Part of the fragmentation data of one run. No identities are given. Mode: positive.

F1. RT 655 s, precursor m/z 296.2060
          m/e    norm. int.
===========================
     107.0880          0.28
     171.1052          0.31
     185.1219          0.28
     198.1282          0.32
     212.1455          0.33
     225.1135          0.57
     228.1539          0.29
     238.1608          0.37
     248.9983          0.27
     253.1853          0.34
     256.2622          0.58
     265.0207          0.32
     281.0523          0.31
     296.2094          1.00

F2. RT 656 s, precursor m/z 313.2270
          m/e    norm. int.
===========================
      81.0737          0.65
      83.0884          0.49
      95.0891          1.00
     123.1143          0.49
     148.0740          0.62
     148.0824          0.54
     155.0227          0.38
     176.1425          0.34
     215.1339          0.41
     232.1667          0.42
     242.1851          0.35
     243.1616          0.35
     254.1570          0.33
     298.1812          0.49

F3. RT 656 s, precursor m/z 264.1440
          m/e    norm. int.
===========================
     190.9979          0.09
     191.0079          0.12
     207.0337          1.00
     207.1056          0.31
     208.0304          0.25
     208.0427          0.09
     208.1059          0.11
     208.1177          0.14
     220.1126          0.16
     221.1238          0.14
     222.1262          0.25
     235.1358          0.25
     249.1514          0.09
     250.1510          0.09

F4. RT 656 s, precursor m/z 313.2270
          m/e    norm. int.
===========================
      69.0681          0.44
     109.1035          0.85
     137.1339          0.34
     148.0794          0.30
     149.0989          0.66
     189.1262          0.76
     202.1223          1.00
     226.1616          0.38
     242.1999          0.29
     257.1681          0.62
     278.1949          0.35
     285.2128          0.32
     285.2255          0.30
     295.2313          0.89

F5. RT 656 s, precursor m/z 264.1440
          m/e    norm. int.
===========================
     191.0019          0.17
     207.0337          1.00
     207.0429          0.27
     207.1005          0.12
     208.0321          0.30
     208.1131          0.17
     220.1105          0.12
     221.1127          0.08
     221.1235          0.13
     222.1241          0.19
     235.1391          0.19
     236.1320          0.12
     249.1597          0.14
     250.1546          0.07

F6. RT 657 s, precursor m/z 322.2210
          m/e    norm. int.
===========================
     107.0751          0.04
     139.0371          0.04
     217.1939          0.04
     248.9911          0.14
     249.9955          0.07
     261.0833          0.06
     265.0173          0.54
     266.0198          0.11
     266.0374          0.04
     281.0508          1.00
     282.0484          0.22
     282.0612          0.21
     282.2278          0.07
     304.2100          0.04

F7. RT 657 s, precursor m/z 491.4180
          m/e    norm. int.
===========================
     122.0964          0.14
     166.0886          0.16
     227.1431          0.16
     307.1915          0.18
     352.2377          0.42
     391.9353          0.16
     434.1638          0.16
     445.3381          0.18
     446.9254          0.21
     450.3435          0.36
     452.3522          0.22
     455.3261          0.18
     456.3199          0.17
     491.4218          1.00

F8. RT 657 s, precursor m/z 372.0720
          m/e    norm. int.
===========================
      73.0421          0.08
      73.0474          0.27
     149.0502          0.18
     185.1430          0.07
     215.1509          0.07
     266.9996          1.00
     267.0131          0.20
     268.0023          0.54
     268.9950          0.31
     282.0443          0.09
     282.0570          0.10
     283.0472          0.09
     339.0557          0.17
     355.0686          0.07

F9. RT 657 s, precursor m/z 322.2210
          m/e    norm. int.
===========================
     123.1120          0.04
     220.0541          0.04
     248.9801          0.09
     248.9908          0.11
     249.9847          0.06
     265.0187          0.37
     265.0309          0.08
     266.0225          0.12
     267.0116          0.03
     278.1710          0.03
     281.0522          1.00
     282.0485          0.24
     282.0597          0.20
     322.2222          0.10

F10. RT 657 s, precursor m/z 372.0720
          m/e    norm. int.
===========================
      73.0482          0.14
      77.0414          0.06
     133.1033          0.08
     208.0363          0.07
     266.9982          1.00
     267.0107          0.41
     268.0038          0.36
     268.9967          0.11
     269.0154          0.05
     282.0439          0.05
     282.0558          0.05
     283.0479          0.07
     283.0596          0.05
     355.0703          0.19

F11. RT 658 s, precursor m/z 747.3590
          m/e    norm. int.
===========================
      89.0619          0.11
     133.0834          0.08
     221.1441          0.08
     385.1826          0.21
     413.2459          0.07
     472.3490          0.05
     511.1148          0.06
     519.1329          0.05
     522.7367          0.05
     542.7327          0.13
     604.8998          0.05
     614.4398          0.06
     621.3774          0.06
     747.3636          1.00

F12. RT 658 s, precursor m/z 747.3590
          m/e    norm. int.
===========================
     131.0742          0.06
     157.0508          0.06
     272.9581          0.07
     385.1719          0.10
     385.1863          0.17
     413.2347          0.08
     547.3255          0.06
     548.3402          0.07
     566.5000          0.19
     647.0751          0.09
     673.4979          0.06
     688.4836          0.06
     697.2462          0.07
     747.3647          1.00

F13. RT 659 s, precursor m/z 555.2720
          m/e    norm. int.
===========================
      89.0647          0.41
     138.0661          0.71
     174.9919          0.37
     238.1153          0.38
     277.1595          0.59
     287.1326          0.37
     295.1648          0.51
     355.9328          0.37
     385.1846          1.00
     393.1667          0.37
     440.7152          0.39
     479.1994          0.49
     519.2864          0.43
     536.4385          0.46

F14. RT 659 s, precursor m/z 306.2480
          m/e    norm. int.
===========================
      95.0850          0.57
     112.0748          0.44
     166.1215          0.36
     194.1476          0.38
     210.1262          0.48
     215.1821          0.47
     222.1880          0.38
     223.1386          1.00
     224.1508          0.40
     224.1983          0.37
     238.9573          0.35
     251.1519          0.61
     263.1725          0.37
     265.1626          0.58

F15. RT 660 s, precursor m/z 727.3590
          m/e    norm. int.
===========================
     101.0580          0.04
     179.0625          0.05
     257.0690          0.04
     281.1021          0.04
     319.7018          0.08
     371.9865          0.05
     383.1740          0.04
     383.2003          0.04
     441.3303          0.07
     450.1872          0.07
     540.4035          0.04
     664.4723          0.04
     712.4136          0.05
     727.3600          1.00

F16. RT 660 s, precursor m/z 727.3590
          m/e    norm. int.
===========================
     175.0834          0.07
     184.1699          0.06
     232.1776          0.08
     255.2156          0.05
     387.2170          0.05
     423.3746          0.07
     497.2921          0.10
     551.2280          0.09
     587.4955          0.08
     622.9666          0.06
     683.4205          0.06
     718.7092          0.22
     721.7256          0.07
     727.3631          1.00

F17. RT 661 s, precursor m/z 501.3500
          m/e    norm. int.
===========================
     118.0746          0.04
     119.0861          0.05
     121.0969          0.06
     237.9259          0.04
     277.1479          0.05
     379.1617          1.00
     379.1912          0.06
     385.1845          0.05
     399.2287          0.04
     401.1418          0.05
     412.1938          0.05
     440.3271          0.04
     461.2848          0.09
     465.4132          0.04

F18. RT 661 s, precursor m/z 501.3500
          m/e    norm. int.
===========================
     123.1167          0.07
     189.0169          0.05
     234.1169          0.08
     239.1794          0.05
     277.1681          0.08
     280.1118          0.05
     379.1617          1.00
     380.1729          0.14
     385.1876          0.09
     398.1588          0.05
     411.3386          0.09
     436.7614          0.06
     443.3398          0.06
     485.2764          0.06

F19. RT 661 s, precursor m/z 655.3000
          m/e    norm. int.
===========================
     283.2638          0.08
     292.1727          0.10
     399.2308          0.10
     483.4169          0.14
     484.3840          0.10
     493.2308          0.08
     497.8199          0.10
     543.1719          0.10
     543.2042          0.19
     544.2024          0.10
     551.3056          0.08
     599.2556          1.00
     600.2660          0.08
     611.4095          0.08

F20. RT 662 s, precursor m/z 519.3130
          m/e    norm. int.
===========================
     121.1045          0.06
     139.0146          0.06
     177.0915          0.09
     209.1286          0.08
     232.0706          0.10
     355.0927          0.06
     381.1169          0.06
     395.1188          0.07
     397.1342          1.00
     398.1354          0.07
     430.3994          0.06
     438.1495          0.10
     438.1653          0.10
     501.3754          0.06

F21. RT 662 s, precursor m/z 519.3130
          m/e    norm. int.
===========================
     109.1039          0.07
     144.1070          0.08
     218.0626          0.10
     299.0244          0.08
     349.1867          0.08
     367.0927          0.09
     395.1158          0.08
     396.1309          0.10
     397.1317          1.00
     397.1488          0.39
     438.1663          0.23
     462.2480          0.14
     479.3149          0.15
     508.0698          0.07

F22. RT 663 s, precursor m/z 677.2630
          m/e    norm. int.
===========================
      98.0640          0.41
     306.2634          0.74
     317.2223          0.74
     343.2252          0.33
     356.2033          0.38
     416.9836          0.48
     480.5851          0.39
     497.3293          1.00
     504.2430          0.34
     508.4338          0.72
     510.2887          0.46
     561.1121          0.34
     577.3098          0.40
     662.0612          0.50

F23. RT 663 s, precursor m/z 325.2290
          m/e    norm. int.
===========================
      83.0876          0.75
      95.0891          1.00
      97.0976          0.41
     107.0919          0.51
     109.0982          0.41
     135.1164          0.37
     205.1923          0.51
     215.8944          0.58
     217.0532          0.39
     281.1060          0.55
     284.2905          0.42
     285.1013          0.45
     285.1144          0.60
     325.2335          0.78

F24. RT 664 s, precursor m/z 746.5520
          m/e    norm. int.
===========================
     133.0885          0.31
     177.1145          0.61
     178.1249          0.30
     221.1375          0.29
     316.2981          0.30
     397.4171          0.32
     427.3232          0.36
     621.2128          0.30
     665.4152          0.29
     684.1554          0.40
     729.5366          0.33
     729.5513          0.62
     730.5378          1.00
     746.5438          0.55

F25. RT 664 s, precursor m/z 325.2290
          m/e    norm. int.
===========================
     107.0930          0.32
     131.0435          0.29
     131.0830          0.34
     133.1072          0.28
     149.0727          0.55
     159.1086          0.26
     202.8692          0.27
     254.1938          0.23
     267.0064          0.57
     284.1981          0.30
     285.1025          1.00
     285.1859          0.25
     293.1337          0.32
     323.2519          0.28

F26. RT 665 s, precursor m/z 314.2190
          m/e    norm. int.
===========================
     105.0733          0.10
     134.1022          0.08
     161.0808          0.24
     161.0855          0.11
     174.0897          0.11
     190.1240          1.00
     191.1276          0.11
     193.1115          0.09
     209.0294          0.13
     209.1331          0.12
     230.1585          0.09
     231.1385          0.19
     259.1711          0.09
     279.1989          0.11

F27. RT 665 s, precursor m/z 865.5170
          m/e    norm. int.
===========================
     256.2149          0.02
     424.3128          0.02
     449.2940          0.06
     591.3773          0.04
     668.3091          0.04
     707.6748          0.02
     715.1675          0.03
     724.3334          0.03
     781.4114          0.02
     784.9518          0.02
     848.6505          0.02
     848.9518          0.02
     865.5164          1.00

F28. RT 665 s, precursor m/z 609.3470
          m/e    norm. int.
===========================
     137.0958          0.59
     265.1314          0.34
     268.8382          0.24
     273.2586          0.23
     329.3267          0.24
     336.0524          0.27
     435.2691          0.43
     448.4695          0.37
     460.9573          0.24
     463.3243          1.00
     522.3246          0.43
     535.3401          0.24
     549.5848          0.73
     564.3671          0.25

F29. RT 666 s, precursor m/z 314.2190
          m/e    norm. int.
===========================
      83.0868          0.15
      83.0918          0.18
     125.1332          0.19
     137.1319          0.21
     138.1388          0.16
     145.1071          0.23
     161.0824          0.19
     173.1044          0.15
     188.1029          0.21
     190.1210          1.00
     190.1318          0.38
     204.1133          0.15
     223.1292          0.15
     229.0650          0.20

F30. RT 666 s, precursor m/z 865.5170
          m/e    norm. int.
===========================
     296.0637          0.07
     385.1822          0.03
     538.3071          0.14
     566.0683          0.03
     579.5089          0.03
     594.3930          0.04
     638.2080          0.03
     689.2577          0.03
     692.5310          0.03
     701.1115          0.04
     753.4306          0.03
     757.3743          0.03
     837.5218          0.03
     865.5133          1.00

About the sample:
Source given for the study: cover crops
Preparation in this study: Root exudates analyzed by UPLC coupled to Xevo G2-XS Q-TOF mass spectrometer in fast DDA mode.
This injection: material: root exudate
Project: CoverCrop RootExudates LCMS/MS DDA
Tags: cover crops
